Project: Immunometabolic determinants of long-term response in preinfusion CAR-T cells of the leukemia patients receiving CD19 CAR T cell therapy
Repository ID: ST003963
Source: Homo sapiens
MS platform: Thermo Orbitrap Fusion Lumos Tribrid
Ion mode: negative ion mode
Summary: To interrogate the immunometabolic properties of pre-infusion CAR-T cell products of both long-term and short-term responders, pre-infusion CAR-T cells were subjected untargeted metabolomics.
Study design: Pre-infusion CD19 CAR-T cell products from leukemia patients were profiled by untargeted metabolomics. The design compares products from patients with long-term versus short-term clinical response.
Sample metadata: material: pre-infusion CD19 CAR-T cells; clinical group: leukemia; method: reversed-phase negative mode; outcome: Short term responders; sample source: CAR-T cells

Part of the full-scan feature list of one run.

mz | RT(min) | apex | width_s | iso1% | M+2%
510.985 | 11.89 | 1.2e5 | 7 | - | -
605.007 | 11.89 | 1.1e5 | 4 | - | -
127.001 | 11.89 | 1.0e5 | 45 | - | -
885.551 | 11.90 | 3.5e5 | 6 | 50 | -
532.926 | 11.90 | 3.3e5 | 3 | - | -
573.021 | 11.90 | 2.4e5 | 8 | - | -
420.994 | 11.90 | 2.4e5 | 11 | - | -
613.015 | 11.90 | 2.2e5 | 10 | - | -
242.987 | 11.90 | 2.2e5 | 11 | - | -
485.007 | 11.90 | 2.1e5 | 10 | - | -
583.004 | 11.90 | 2.0e5 | 10 | - | -
482.992 | 11.90 | 2.0e5 | 11 | - | -
595.024 | 11.90 | 2.0e5 | 11 | - | -
113.989 | 11.90 | 1.9e5 | 13 | - | -
543.011 | 11.90 | 1.8e5 | 12 | - | -
266.989 | 11.90 | 1.8e5 | 15 | - | -
557.007 | 11.90 | 1.8e5 | 10 | - | -
197.004 | 11.90 | 1.7e5 | 16 | - | -
469.013 | 11.90 | 1.7e5 | 13 | - | -
591.012 | 11.90 | 1.7e5 | 10 | - | -
286.996 | 11.90 | 1.6e5 | 4 | - | -
576.995 | 11.90 | 1.6e5 | 8 | - | -
465.305 | 11.90 | 1.5e5 | 3 | - | -
136.892 | 11.90 | 1.4e5 | 5 | - | -
424.178 | 11.90 | 1.3e5 | 3 | - | -
418.917 | 11.90 | 1.3e5 | 4 | - | -
241.072 | 11.90 | 1.3e5 | 3 | - | -
532.987 | 11.90 | 1.3e5 | 3 | - | -
571.024 | 11.90 | 1.1e5 | 5 | - | -
407.188 | 11.90 | 1.1e5 | 4 | - | -
419.034 | 11.90 | 1.1e5 | 17 | - | -
585.000 | 11.90 | 9.3e4 | 5 | - | -
350.929 | 11.91 | 1.7e5 | 4 | - | -
323.910 | 11.91 | 1.6e5 | 3 | - | -
497.168 | 11.91 | 1.5e5 | 4 | - | -
567.030 | 11.91 | 8.7e4 | 4 | - | -
365.141 | 11.92 | 2.6e5 | 3 | - | -
382.131 | 11.92 | 2.6e5 | 3 | - | -
486.904 | 11.92 | 1.1e5 | 3 | - | -
269.004 | 11.92 | 1.1e5 | 3 | - | -
